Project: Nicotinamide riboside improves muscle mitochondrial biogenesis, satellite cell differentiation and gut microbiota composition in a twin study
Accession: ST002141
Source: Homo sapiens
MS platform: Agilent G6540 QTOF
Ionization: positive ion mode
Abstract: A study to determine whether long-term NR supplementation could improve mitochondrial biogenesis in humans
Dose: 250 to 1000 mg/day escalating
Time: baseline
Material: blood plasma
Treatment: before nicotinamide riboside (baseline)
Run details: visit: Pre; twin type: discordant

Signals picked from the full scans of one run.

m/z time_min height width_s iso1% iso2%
435.321 10.01 1.1e3 72 - -
614.480 10.01 4.8e2 13 - -
413.267 10.01 3.9e2 10 - -
212.145 10.02 6.3e2 3 - -
538.537 10.03 4.9e2 7 - -
384.343 10.04 7.6e2 6 - -
384.402 10.04 6.2e2 30 - -
196.125 10.04 5.5e2 15 - -
439.378 10.04 3.8e2 5 - -
251.184 10.06 7.7e2 16 - -
336.321 10.06 5.0e2 4 - -
393.288 10.06 3.7e2 4 - -
316.321 10.07 5.5e2 4 - -
157.133 10.07 5.1e2 14 - -
214.251 10.07 4.8e2 3 - -
141.958 10.08 1.0e3 17 - -
244.191 10.08 9.7e2 10 - -
177.956 10.08 6.1e2 2 - -
312.362 10.08 5.5e2 21 - -
90.935 10.08 5.0e2 26 - -
291.907 10.08 3.8e2 12 - -
239.081 10.09 6.1e2 9 - -
89.059 10.09 5.1e2 10 - -
218.982 10.09 4.2e2 6 - -
325.202 10.09 3.8e2 6 - -
157.169 10.10 4.3e2 12 - -
125.107 10.12 1.8e3 11 - -
237.234 10.12 7.2e2 6 - -
111.055 10.13 7.2e2 5 - -
225.131 10.14 8.2e2 52 - -
150.127 10.15 3.8e2 6 - -
234.999 10.17 6.1e2 10 - -
124.039 10.17 4.5e2 17 - -
209.138 10.18 6.1e2 4 - -
336.324 10.19 7.8e2 48 - -
229.198 10.19 6.3e2 23 - -
152.100 10.19 4.1e2 7 - -
193.930 10.20 5.1e2 8 - -
208.133 10.21 7.7e2 32 - -
256.175 10.21 6.7e2 6 - -
166.121 10.21 4.9e2 6 - -
322.287 10.21 4.4e2 5 - -
123.055 10.22 8.5e2 10 - -
103.050 10.22 4.8e2 37 - -
136.930 10.22 4.5e2 8 - -
196.150 10.22 4.2e2 12 - -
226.179 10.23 5.4e2 13 - -
312.238 10.23 4.1e2 5 - -
185.128 10.23 3.7e2 7 - -
139.050 10.25 4.0e2 17 - -
384.403 10.26 9.2e2 13 - -
428.336 10.28 4.9e2 16 - -
658.506 10.28 3.9e2 6 - -
157.170 10.29 3.8e2 9 - -
675.677 10.29 3.8e2 20 - -
309.227 10.30 8.6e2 24 - -
251.186 10.30 7.7e2 11 - -
227.174 10.30 5.1e2 13 - -
512.416 10.30 4.6e2 31 - -
182.139 10.30 4.2e2 6 - -
238.173 10.30 4.0e2 9 - -
162.125 10.33 3.9e2 4 - -
482.405 10.34 6.6e2 4 - -
157.132 10.34 4.6e2 7 - -
237.231 10.35 5.1e2 7 - -
129.102 10.36 8.1e2 9 - -
195.186 10.36 5.9e2 9 - -
226.176 10.36 5.1e2 8 - -
89.060 10.36 5.1e2 6 - -
114.065 10.36 3.8e2 6 - -
266.222 10.37 6.4e2 8 - -
218.982 10.38 3.8e2 6 - -
222.113 10.39 1.0e3 23 - -
177.957 10.40 4.0e2 10 - -
251.188 10.42 1.1e3 5 - -
199.140 10.42 4.6e2 8 - -
169.125 10.42 3.8e2 4 - -
382.379 10.43 8.8e2 34 - -
209.138 10.43 8.0e2 26 - -
152.100 10.44 5.4e2 6 - -
298.221 10.44 5.0e2 4 - -
358.368 10.44 4.3e2 27 - -
196.155 10.45 7.0e2 11 - -
179.127 10.45 7.0e2 8 - -
225.133 10.46 8.7e2 6 - -
273.254 10.46 5.5e2 6 - -
89.060 10.47 5.5e2 5 - -
272.234 10.47 5.4e2 9 - -
210.162 10.47 4.5e2 10 - -
119.089 10.48 1.2e3 20 - -
193.143 10.49 1.3e3 38 - -
482.407 10.49 6.4e2 6 - -
166.121 10.49 4.4e2 16 - -
372.346 10.49 4.1e2 6 - -
147.057 10.49 4.0e2 4 - -
132.075 10.49 3.9e2 7 - -
239.149 10.51 1.2e3 34 - -
251.151 10.51 4.4e2 4 - -
142.097 10.52 7.4e2 27 - -
123.084 10.52 5.0e2 18 - -
393.292 10.53 6.2e2 10 - -
279.159 10.53 5.3e2 22 - -
369.383 10.53 4.5e2 24 - -
310.230 10.53 4.0e2 10 - -
394.165 10.55 1.0e3 16 - -
152.099 10.55 6.0e2 11 - -
240.181 10.55 4.1e2 21 - -
90.935 10.56 6.4e2 5 - -
211.089 10.57 6.0e2 10 - -
150.113 10.58 8.5e2 14 - -
312.239 10.58 6.6e2 4 - -
182.138 10.58 6.1e2 13 - -
226.161 10.58 5.3e2 14 - -
223.116 10.58 4.4e2 6 - -
168.123 10.60 2.0e3 32 - -
435.322 10.60 1.0e3 14 - -
316.320 10.60 4.5e2 18 - -
237.170 10.61 1.6e3 30 - -
155.080 10.61 5.3e2 7 - -
149.023 10.62 9.8e2 4 - -
336.327 10.63 7.8e2 4 - -
143.117 10.63 6.7e2 9 - -
312.363 10.63 6.0e2 7 - -
251.151 10.63 4.0e2 8 - -
309.227 10.64 8.3e2 10 - -
214.253 10.64 4.1e2 6 - -
110.060 10.64 4.0e2 13 - -
90.091 10.64 3.8e2 7 - -
223.154 10.65 1.3e3 23 - -
251.186 10.65 1.1e3 10 - -
165.112 10.65 1.0e3 9 - -
312.235 10.65 6.5e2 6 - -
238.171 10.65 5.3e2 6 - -
166.122 10.65 4.9e2 5 - -
340.348 10.65 4.1e2 6 - -
169.097 10.65 3.8e2 6 - -
295.212 10.66 1.4e3 27 - -
210.164 10.66 5.1e2 14 - -
281.196 10.67 9.4e2 20 - -
584.477 10.67 3.7e2 6 - -
708.510 10.68 2.1e3 5 47 16
172.956 10.68 6.5e2 15 - -
582.590 10.68 4.1e2 4 - -
298.224 10.68 3.8e2 15 - -
563.466 10.69 7.5e2 2 - -
145.076 10.69 6.3e2 34 - -
237.232 10.69 5.9e2 6 - -
193.928 10.69 4.2e2 6 - -
694.492 10.69 4.0e2 3 - -
103.075 10.69 4.0e2 7 - -
148.111 10.69 3.9e2 11 - -
256.176 10.71 9.0e2 18 - -
707.491 10.71 6.8e2 6 - -
239.079 10.71 6.6e2 9 - -
199.129 10.71 5.2e2 7 - -
522.595 10.71 4.8e2 5 - -
565.567 10.72 2.0e3 6 49 -
112.040 10.72 5.1e2 10 - -
139.047 10.72 4.5e2 4 - -
235.000 10.73 6.2e2 7 - -
712.605 10.73 3.7e2 6 - -
593.595 10.74 6.7e2 8 55 -
656.578 10.74 4.3e2 2 - -
257.222 10.74 4.0e2 6 - -
768.637 10.74 3.8e2 4 - -
276.195 10.75 1.0e3 20 - -
336.320 10.75 8.1e2 7 - -
784.667 10.75 4.9e2 5 - -
550.625 10.75 4.7e2 6 - -
141.065 10.75 4.6e2 6 - -
756.636 10.75 4.5e2 4 61 -
508.544 10.75 4.0e2 6 - -
369.382 10.75 3.8e2 12 - -
308.296 10.78 7.6e2 4 - -
812.695 10.78 4.2e2 6 - -
282.277 10.79 5.6e2 10 - -
227.176 10.79 4.4e2 12 - -
453.399 10.82 4.3e2 9 - -
820.737 10.83 4.8e2 10 - -
256.174 10.83 4.5e2 5 - -
700.626 10.84 7.2e2 8 53 -
683.602 10.84 5.6e2 9 - -
684.606 10.86 5.0e2 5 - -
440.382 10.86 4.6e2 7 - -
295.214 10.87 3.9e2 6 - -
782.722 10.87 3.7e2 7 - -
123.093 10.88 5.3e2 3 - -
794.720 10.88 4.2e2 6 - -
372.346 10.88 4.0e2 4 - -
808.736 10.88 4.0e2 8 - -
848.766 10.89 6.5e2 11 - -
796.735 10.89 4.5e2 8 - -
822.751 10.89 4.0e2 9 - -
226.178 10.90 8.3e2 10 - -
193.143 10.90 5.4e2 2 - -
297.241 10.90 4.9e2 5 - -
904.822 10.90 4.2e2 10 - -
823.758 10.90 3.7e2 7 - -
824.772 10.91 4.4e2 10 - -
874.784 10.91 3.9e2 9 - -
836.765 10.91 3.7e2 7 - -
285.299 10.92 8.6e2 13 - -
223.987 10.92 5.4e2 13 - -
900.803 10.92 4.4e2 7 - -
876.799 10.92 4.1e2 10 - -
902.816 10.93 5.0e2 9 55 -
179.126 10.93 4.0e2 12 - -
216.195 10.93 3.7e2 5 - -
279.161 10.94 5.9e2 7 - -
325.201 10.94 5.3e2 19 - -
333.301 10.95 6.7e2 10 - -
365.347 10.95 4.7e2 13 - -
311.188 10.95 3.8e2 10 - -
356.319 10.95 3.7e2 9 - -
224.130 10.97 7.6e2 10 - -
508.545 10.97 3.7e2 10 - -
283.176 10.97 3.7e2 8 - -
200.164 10.98 4.5e2 4 - -
645.495 10.98 3.8e2 11 - -
732.543 10.98 3.7e2 7 - -
422.349 10.99 6.5e2 9 - -
702.538 10.99 5.1e2 4 - -
147.055 10.99 4.1e2 9 - -
212.148 11.00 1.3e3 39 - -
352.316 11.00 5.3e2 7 - -
111.055 11.00 4.9e2 13 - -
211.089 11.00 4.5e2 4 - -
290.285 11.00 4.4e2 10 - -
272.258 11.01 4.6e2 8 - -
383.401 11.01 4.0e2 21 - -
440.383 11.01 3.8e2 6 - -
277.199 11.02 6.0e2 10 - -
378.322 11.03 1.1e3 9 - -
306.282 11.03 4.7e2 5 - -
350.294 11.03 4.1e2 13 - -
319.285 11.04 5.8e2 7 - -
199.126 11.04 5.6e2 5 - -
316.319 11.04 3.9e2 7 - -
711.209 11.04 3.8e2 36 - -
124.039 11.05 6.0e2 12 - -
272.225 11.05 4.9e2 10 - -
344.226 11.05 4.5e2 17 - -
256.227 11.05 4.4e2 20 - -
334.308 11.06 7.0e2 9 - -
298.045 11.06 4.5e2 5 - -
183.103 11.06 4.4e2 4 - -
408.331 11.06 4.3e2 12 - -
226.123 11.07 5.3e2 12 - -
280.262 11.07 3.9e2 5 - -
605.388 11.08 1.5e3 21 24 -
214.180 11.08 1.1e3 9 - -
137.070 11.08 8.9e2 3 - -
385.350 11.08 7.4e2 18 - -
262.250 11.08 7.3e2 5 - -
213.144 11.08 6.6e2 21 - -
256.174 11.08 4.9e2 10 - -
187.088 11.08 4.1e2 3 - -
240.195 11.08 3.8e2 6 - -
279.159 11.09 7.3e2 20 - -
365.343 11.09 5.6e2 14 - -
237.233 11.09 5.5e2 4 - -
149.023 11.09 4.1e2 20 - -
196.126 11.10 4.5e2 9 - -
218.078 11.11 6.7e2 7 - -
347.315 11.11 6.5e2 16 - -
193.143 11.11 6.2e2 10 - -
193.157 11.11 4.4e2 6 - -
322.290 11.12 6.1e2 3 - -
300.204 11.12 6.0e2 23 - -
169.086 11.12 5.9e2 7 - -
208.169 11.12 4.7e2 35 - -
349.294 11.12 3.9e2 8 - -
422.346 11.12 3.9e2 4 - -
114.055 11.13 6.4e2 23 - -
172.097 11.13 5.7e2 5 - -
111.056 11.13 4.7e2 7 - -
193.147 11.13 4.3e2 7 - -
406.206 11.13 4.2e2 7 - -
318.024 11.13 4.1e2 4 - -
363.311 11.14 9.4e2 20 - -
251.154 11.14 6.1e2 7 - -
290.281 11.14 4.1e2 4 - -
645.499 11.14 4.1e2 18 - -
410.347 11.14 4.1e2 4 - -
454.374 11.17 5.7e2 34 - -
394.168 11.17 4.2e2 11 - -
703.538 11.17 3.7e2 18 - -
394.162 11.18 7.6e2 6 - -
211.171 11.18 4.9e2 5 - -
328.211 11.18 3.7e2 9 - -
139.050 11.19 7.2e2 14 - -
209.164 11.19 5.7e2 4 - -
432.280 11.19 4.4e2 7 - -
172.169 11.19 4.2e2 4 - -
230.175 11.20 5.1e2 22 - -
629.506 11.20 3.8e2 4 - -
378.328 11.21 8.0e2 6 - -
364.308 11.21 7.3e2 5 - -
659.512 11.21 5.5e2 32 - -
228.231 11.21 3.7e2 5 - -
149.023 11.22 4.6e2 3 - -
283.173 11.22 3.9e2 11 - -
226.179 11.23 1.7e3 10 - -
541.451 11.23 8.6e2 16 - -
319.284 11.23 7.5e2 4 - -
157.171 11.23 4.2e2 4 - -
166.086 11.23 4.1e2 4 - -
366.374 11.24 1.0e3 22 - -
262.252 11.24 8.8e2 6 - -
1229.008 11.24 4.8e2 38 - -
288.253 11.24 4.6e2 28 - -
244.262 11.24 4.0e2 4 - -
746.557 11.24 3.9e2 9 - -
256.174 11.25 7.0e2 7 - -
272.257 11.25 6.2e2 11 - -
422.351 11.25 5.9e2 7 - -
306.278 11.25 4.5e2 18 - -
133.077 11.25 4.5e2 5 - -
268.227 11.25 3.9e2 11 - -
227.211 11.26 5.4e2 3 - -
240.195 11.26 4.6e2 7 - -
542.433 11.26 4.4e2 5 - -
283.280 11.26 4.4e2 17 - -
334.311 11.27 8.1e2 15 - -
234.221 11.27 7.2e2 25 - -
237.233 11.27 7.1e2 9 - -
396.358 11.27 4.8e2 19 - -
298.047 11.27 4.3e2 12 - -
318.023 11.27 3.7e2 9 - -
237.231 11.28 7.8e2 6 - -
200.164 11.28 6.3e2 7 - -
223.989 11.28 3.9e2 5 - -
112.040 11.29 9.1e2 2 - -
72.044 11.29 7.5e2 12 - -
243.134 11.29 5.1e2 11 - -
394.316 11.29 4.5e2 16 - -
242.213 11.29 4.3e2 12 - -
137.114 11.30 9.3e2 8 - -
344.228 11.30 4.9e2 6 - -
124.039 11.30 4.2e2 9 - -
256.171 11.30 4.0e2 3 - -
311.185 11.30 3.9e2 11 - -
645.490 11.30 3.8e2 4 - -
227.173 11.31 1.7e3 31 - -
672.525 11.31 5.8e2 9 49 -
228.229 11.31 5.8e2 4 - -
356.314 11.31 4.6e2 14 - -
134.097 11.32 8.8e2 3 - -
484.406 11.32 7.5e2 24 - -
410.351 11.32 6.9e2 10 - -
297.242 11.32 5.4e2 22 - -
129.103 11.32 5.1e2 4 - -
122.055 11.33 1.5e3 8 - -
347.317 11.33 7.6e2 4 - -
369.347 11.33 4.7e2 16 - -
211.169 11.33 4.2e2 10 - -
256.226 11.33 3.9e2 8 - -
107.070 11.33 3.8e2 24 - -
256.263 11.34 7.5e2 9 - -
352.323 11.34 7.1e2 12 - -
528.431 11.34 5.0e2 29 - -
213.140 11.36 6.5e2 12 - -
782.569 11.36 4.8e2 22 - -
126.110 11.36 4.5e2 4 - -
239.082 11.37 1.1e3 67 - -
280.236 11.37 5.0e2 10 - -
256.176 11.37 4.9e2 4 - -
237.169 11.37 4.1e2 4 - -
159.157 11.38 9.8e2 3 - -
251.156 11.38 6.5e2 3 - -
172.169 11.38 4.9e2 12 - -
225.126 11.38 4.1e2 5 - -
244.263 11.39 5.2e2 10 - -
242.216 11.39 4.8e2 5 - -
209.158 11.40 8.2e2 6 - -
365.341 11.40 6.6e2 7 - -
758.570 11.40 6.0e2 20 - -
760.579 11.40 5.1e2 21 - -
169.084 11.40 3.9e2 9 - -
378.329 11.41 8.4e2 8 - -
223.216 11.41 7.6e2 4 - -
195.185 11.41 7.5e2 9 - -
277.200 11.41 6.9e2 23 - -
138.055 11.41 4.4e2 9 - -
199.182 11.41 4.2e2 7 - -
410.372 11.41 4.2e2 4 - -
572.458 11.42 6.1e2 6 - -
124.039 11.42 6.1e2 19 - -
392.288 11.42 5.7e2 32 - -
305.268 11.42 3.9e2 5 - -
372.347 11.43 6.9e2 34 - -
364.301 11.43 4.7e2 5 - -
708.507 11.43 4.0e2 24 - -
170.154 11.43 3.9e2 6 - -
239.149 11.44 1.4e3 20 - -
322.285 11.44 1.2e3 27 - -
172.098 11.44 5.4e2 6 - -
224.129 11.44 4.9e2 13 - -
629.501 11.44 4.7e2 12 - -
437.375 11.44 4.2e2 9 - -
